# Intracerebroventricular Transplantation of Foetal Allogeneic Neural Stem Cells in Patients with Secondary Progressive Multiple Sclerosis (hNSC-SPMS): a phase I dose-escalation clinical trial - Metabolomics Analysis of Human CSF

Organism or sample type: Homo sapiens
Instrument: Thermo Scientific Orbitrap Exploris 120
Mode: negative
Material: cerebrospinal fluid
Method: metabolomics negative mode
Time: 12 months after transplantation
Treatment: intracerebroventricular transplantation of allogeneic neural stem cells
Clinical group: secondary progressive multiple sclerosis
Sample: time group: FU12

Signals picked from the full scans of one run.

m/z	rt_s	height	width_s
669.1204	195	4.6e5	2
509.0645	195	3.8e5	2
132.9002	195	2.9e5	2
539.0932	195	2.1e5	2
455.2318	195	2.0e5	1
701.1644	195	1.6e5	2
585.0994	195	1.4e5	2
705.0967	195	1.1e5	2
218.8521	195	9.4e4	4
291.2001	195	6.9e4	4
597.0812	195	6.8e4	2
954.1252	195	6.7e4	2
734.0953	195	1.3e6	2
789.0353	195	6.4e5	2
717.1054	195	4.8e5	2
820.5628	195	1.1e5	5
579.3574	195	6.3e4	14
261.9846	195	1.3e5	4
523.1341	195	1.0e5	1
699.1488	195	8.0e4	3
110.9758	195	6.1e4	14
343.1709	196	8.3e4	1
78.9189	196	4.4e5	19
103.0401	196	8.2e4	2
857.0930	197	6.8e5	2
821.1163	197	2.5e5	3
160.9375	197	2.4e5	7
74.9904	197	2.0e5	2
654.1439	197	1.2e6	4
92.0215	197	6.7e5	1
285.0831	197	1.4e5	2
112.9550	197	9.4e4	2
639.1280	198	7.4e5	5
640.1283	198	5.0e5	3
150.0092	198	4.6e5	2
120.0315	198	3.1e5	52
132.8679	198	8.3e5	10
118.9328	198	6.9e5	13
134.8647	198	5.6e5	27
136.8631	198	2.7e5	5
243.0533	198	2.1e5	1
100.9336	198	2.1e5	18
898.1529	198	1.9e5	4
134.0472	198	1.3e5	2
226.0616	198	9.4e4	2
225.0620	198	1.3e6	2
92.0216	198	1.2e6	1
803.1061	198	1.0e6	4
74.9908	198	9.7e5	2
641.1072	198	5.7e5	2
93.0013	198	5.2e5	2
726.1416	198	4.5e5	2
275.0545	198	4.0e5	2
688.1665	198	3.5e5	3
299.0989	198	3.0e5	1
635.0735	198	2.3e5	4
957.1522	198	4.5e5	3
652.1592	198	3.5e5	1
359.0839	198	2.9e5	2
669.1208	199	8.1e5	3
801.1076	199	5.7e5	4
669.1750	199	5.6e5	2
671.1182	199	3.6e5	4
277.0514	199	2.7e5	1
433.1028	199	2.3e5	2
135.9710	199	1.9e5	5
316.0572	199	1.9e5	2
795.1474	199	9.1e5	2
802.1087	199	5.0e5	4
956.1519	199	4.5e5	3
300.0435	199	3.4e5	2
735.1444	199	2.8e5	2
159.9425	199	2.5e5	7
792.5316	199	1.7e5	10
642.1257	199	1.4e5	4
579.0705	199	3.7e5	3
685.1152	199	3.2e5	1
523.0621	199	2.3e5	3
822.1669	199	1.9e5	2
119.9329	199	1.1e5	9
463.0954	199	4.2e5	2
519.1035	199	4.1e5	2
667.1416	199	2.5e5	1
448.0650	199	1.8e5	3
93.0207	199	1.3e5	3
228.9662	199	1.1e5	2
449.0778	200	1.1e6	2
301.0058	200	7.1e5	2
491.0905	200	6.1e5	2
670.1213	200	5.1e5	3
433.0663	200	4.4e5	2
520.1038	200	3.0e5	1
367.2434	200	1.2e5	2
656.1414	200	1.2e5	2
365.2648	200	9.7e5	2
595.1024	200	7.2e5	1
634.0750	200	6.4e5	1
165.0194	200	1.4e5	5
136.8917	201	1.3e6	1
221.1215	201	2.5e5	3
658.0975	201	2.3e5	4
132.9002	201	2.0e5	1
341.1739	201	1.9e5	2
87.0088	201	1.6e5	9
423.0743	201	1.5e5	3
343.1710	201	7.7e4	1
135.8948	201	5.3e5	2
824.1448	201	2.4e5	2
137.8919	201	1.9e5	2
419.1509	201	1.3e5	1
511.3585	201	7.0e5	4
627.5570	201	2.3e5	2
695.6194	201	6.6e4	2
269.2487	201	3.5e5	2
677.5497	201	2.3e5	3
611.5257	201	1.3e5	1
337.3115	201	1.1e5	1
613.5415	202	4.3e5	2
473.3854	202	3.4e5	2
766.5392	202	3.1e5	2
742.5390	202	2.1e5	2
583.1014	202	2.0e5	2
716.5237	202	1.9e5	2
281.2487	202	1.6e5	3
873.6498	202	1.5e5	2
617.4823	202	1.4e5	3
701.5941	202	1.4e5	2
611.3838	202	1.4e5	3
293.1793	202	1.3e5	5
731.0666	202	1.2e5	3
161.0218	202	6.4e4	2
533.3518	202	3.8e5	2
774.5447	202	1.8e5	2
639.5568	202	1.2e5	2
750.5443	202	1.1e5	3
831.6931	202	1.1e5	1
803.5627	202	7.7e4	5
683.5832	202	1.9e5	2
599.5260	202	7.5e4	1
533.4064	202	1.2e6	4
397.2815	202	7.3e5	2
401.3102	202	4.0e5	2
641.5730	202	2.9e5	2
467.2869	202	2.5e5	3
767.5422	202	1.7e5	2
365.1641	202	1.6e5	3
253.2173	202	1.3e5	3
163.0401	202	1.0e5	2
751.5474	202	9.5e4	2
677.4491	202	7.2e4	2
455.2318	203	7.9e5	2
581.1040	203	6.5e5	5
587.3391	203	3.6e5	3
519.3908	203	3.4e5	5
429.2131	203	1.9e5	3
477.2890	203	1.9e5	2
655.4215	203	1.6e5	1
593.3733	203	1.6e5	3
536.3810	203	1.6e5	3
326.1879	203	1.5e5	6
443.2420	203	1.5e5	3
653.4588	203	8.2e4	3
785.6696	203	7.8e4	2
91.0229	203	7.6e4	2
279.1636	203	7.5e4	4
585.5100	203	6.1e4	2
898.1836	203	9.3e5	6
285.0833	203	1.6e5	4
569.3286	203	1.4e5	2
567.0883	203	1.2e5	5
453.2713	203	9.3e4	3
134.0472	203	8.3e4	6
679.5464	203	7.6e4	4
241.0390	203	6.8e4	2
242.0562	203	6.2e4	3
821.1165	203	8.1e5	2
857.0928	203	5.2e5	2
371.0657	203	2.8e5	2
822.1660	203	2.6e5	2
823.1662	203	2.2e5	1
877.1058	203	1.1e5	2
862.0884	203	1.0e5	2
465.3068	203	8.3e4	3
885.1123	203	7.6e4	2
129.0557	203	7.3e4	6
464.1134	203	6.3e4	5
136.8917	204	1.0e6	2
135.8948	204	3.7e5	1
275.0544	204	2.1e5	3
137.8919	204	8.4e4	2
875.4931	204	6.1e4	3
309.1742	204	9.4e4	4
735.1443	204	8.9e4	2
778.5599	204	7.5e4	2
158.9119	204	7.2e4	6
804.5750	204	6.2e4	4
365.2464	204	3.6e5	17
954.1238	204	3.1e5	6
501.0868	204	1.2e5	1
724.1440	205	2.8e5	4
582.1416	205	6.6e4	3
612.1332	205	1.5e5	2
367.2433	205	1.3e5	4
841.5801	205	6.0e4	2
729.1781	205	1.2e6	4
611.1330	205	2.0e5	3
901.1817	205	9.8e4	5
241.0724	205	7.4e4	5
951.1251	205	7.6e5	5
815.1789	205	4.6e5	6
269.2486	205	3.4e5	2
838.1853	205	1.8e5	5
725.1425	205	1.0e5	4
140.9861	205	7.7e4	4
113.9890	206	8.3e4	4
655.0686	206	7.6e4	4
877.1575	206	7.9e4	6
653.0676	206	6.1e4	4
653.0886	206	1.8e5	4
135.0425	206	7.9e4	5
811.1315	207	1.2e5	3
376.2787	207	7.7e4	11
790.1445	207	6.5e4	2
611.0969	207	1.4e5	4
862.0750	207	6.4e5	3
861.0745	207	6.2e5	3
118.9327	207	5.6e5	2
835.1322	207	1.5e5	3
737.1231	207	1.4e5	4
654.0895	207	1.2e5	1
168.9894	207	8.4e4	13
803.1060	208	8.0e5	3
519.1036	208	6.6e5	2
579.1247	208	4.5e5	2
565.1090	208	2.1e5	2
555.0805	208	2.1e5	2
871.1101	208	1.7e5	3
935.1278	208	1.6e5	2
803.1600	208	1.3e5	4
448.0644	208	7.9e4	2
857.0931	208	2.7e5	2
821.1163	208	2.0e5	2
475.1319	208	1.4e5	2
403.0921	208	1.2e5	2
655.0856	208	8.4e4	5
731.0670	208	8.0e4	3
732.0675	208	7.1e4	4
823.1152	208	1.2e5	2
865.0720	208	1.0e5	3
805.1760	208	9.4e4	1
377.2990	208	6.7e4	4
795.1467	209	5.5e5	2
136.8632	209	2.2e5	4
94.9808	209	1.1e5	8
822.1663	209	1.1e5	2
798.1447	209	2.5e5	2
368.2656	209	1.8e5	12
295.2643	209	1.0e5	3
817.1570	209	7.9e4	8
393.2959	209	7.3e4	4
248.0799	210	2.8e5	14
367.2618	210	8.9e5	13
667.1414	210	3.0e5	4
500.0898	210	2.0e5	15
596.1022	210	1.4e5	6
342.1778	210	1.2e5	2
425.0710	210	7.9e4	3
655.0684	210	6.5e4	3
126.9050	210	5.7e5	11
371.0658	210	3.1e5	2
597.0992	210	1.1e5	4
481.0979	210	8.6e4	2
299.0264	211	3.4e5	5
300.0258	211	9.0e4	2
418.3443	211	6.6e4	2
509.3619	211	1.1e6	15
497.0928	211	1.0e6	20
595.1018	211	3.2e5	5
793.1677	211	2.8e5	4
277.1844	211	1.1e5	8
671.1184	211	1.0e5	2
505.0515	211	9.0e4	4
524.1118	211	8.6e4	7
536.3809	211	8.6e4	6
746.1686	211	8.4e4	2
301.0233	211	8.0e4	2
647.1101	211	6.4e4	14
933.1292	211	4.7e5	4
137.8919	211	7.1e4	8
818.1580	211	6.2e4	5
956.1512	211	2.8e5	3
705.0971	212	8.5e4	2
929.1327	212	1.2e6	4
672.1493	212	8.9e4	2
783.0921	212	7.6e4	5
373.0452	212	3.0e5	2
447.0641	212	1.9e5	3
781.0943	212	9.6e4	4
755.2398	212	8.7e4	4
535.4024	212	6.1e4	10
761.1498	212	3.6e5	2
824.1452	212	3.1e5	2
879.0847	212	1.7e5	2
225.0076	212	8.3e4	3
831.5949	212	6.5e4	9
875.1438	212	6.0e4	2
159.0663	212	5.9e4	7
283.0316	213	1.4e5	2
366.2498	213	8.7e4	16
240.0810	213	6.9e4	5
804.1607	213	3.2e5	3
74.9908	213	9.0e4	3
146.0346	213	7.8e4	11
756.2411	213	7.8e4	4
856.1138	213	6.5e4	6
287.9943	214	6.9e4	7
149.0096	214	6.1e5	4
789.1447	214	1.4e5	3
803.1600	214	4.3e5	4
99.9257	214	3.8e5	13
968.2240	214	2.7e5	5
805.1587	214	2.4e5	3
677.5496	214	6.1e4	9
822.1662	214	6.0e4	4
946.2012	214	5.8e5	6
92.0216	215	1.3e5	4
587.3393	215	8.2e4	10
129.0194	215	6.1e4	6
857.0922	215	4.7e5	2
797.1452	215	3.7e5	3
670.1212	215	2.0e5	4
821.1164	215	1.9e5	2
759.1705	215	1.1e5	4
760.1711	215	1.0e5	3
580.0708	215	7.7e4	3
824.1650	215	6.3e4	1
132.8679	215	9.0e5	12
795.1469	215	4.4e5	3
136.8632	215	2.7e5	8
884.1115	215	7.3e4	2
839.0822	215	6.7e4	3
671.1191	215	1.6e5	3
948.1996	215	1.1e5	6
731.0666	215	7.5e4	3
945.2018	216	1.1e6	6
735.1441	216	2.8e5	2
371.0658	216	1.8e5	3
298.1564	216	6.9e4	13
762.1665	216	6.1e4	3
341.1740	216	6.8e5	11
161.9136	216	1.0e5	11
419.1514	216	9.1e4	11
855.1133	216	7.6e4	5
169.8338	216	7.2e4	5
151.0065	216	6.8e4	4
871.1085	216	1.1e5	5
343.1710	217	2.7e5	11
158.8709	217	1.0e5	9
99.9257	217	5.3e5	2
134.8648	217	5.1e5	17
125.8991	217	3.1e5	12
449.3404	217	1.9e5	3
277.0514	217	1.3e5	8
132.9002	217	1.1e5	8
123.9021	217	1.0e6	13
748.1480	217	9.1e5	2
655.1230	217	7.9e4	1
130.9574	217	7.5e4	2
803.0870	218	8.7e5	2
217.8539	218	4.5e5	9
163.0401	218	6.3e4	4
92.9280	218	5.9e4	10
125.9003	218	4.0e5	11
295.2642	218	1.7e5	2
954.2331	218	1.6e5	7
523.0621	218	1.5e5	2
129.0557	218	1.3e5	4
116.9133	218	8.5e4	5
403.3247	218	7.2e4	2
793.5350	218	6.8e4	19
685.1517	218	1.1e6	2
505.0511	218	5.5e5	2
473.3849	218	5.2e5	3
667.1412	218	4.4e5	2
114.9363	218	3.0e5	12
136.8631	218	2.0e5	2
214.8593	218	1.9e5	9
306.2012	218	1.5e5	3
248.5818	218	1.4e5	2
459.3691	218	1.1e5	3
160.0378	218	8.7e4	3
171.1391	218	8.5e4	1
752.1447	218	7.6e4	2
72.9931	218	6.9e4	4
215.0328	218	6.4e4	5
951.2341	218	4.0e5	7
281.2486	218	1.4e5	5
107.9233	218	1.3e5	3
535.4122	218	9.5e4	2
729.1412	218	8.3e4	3
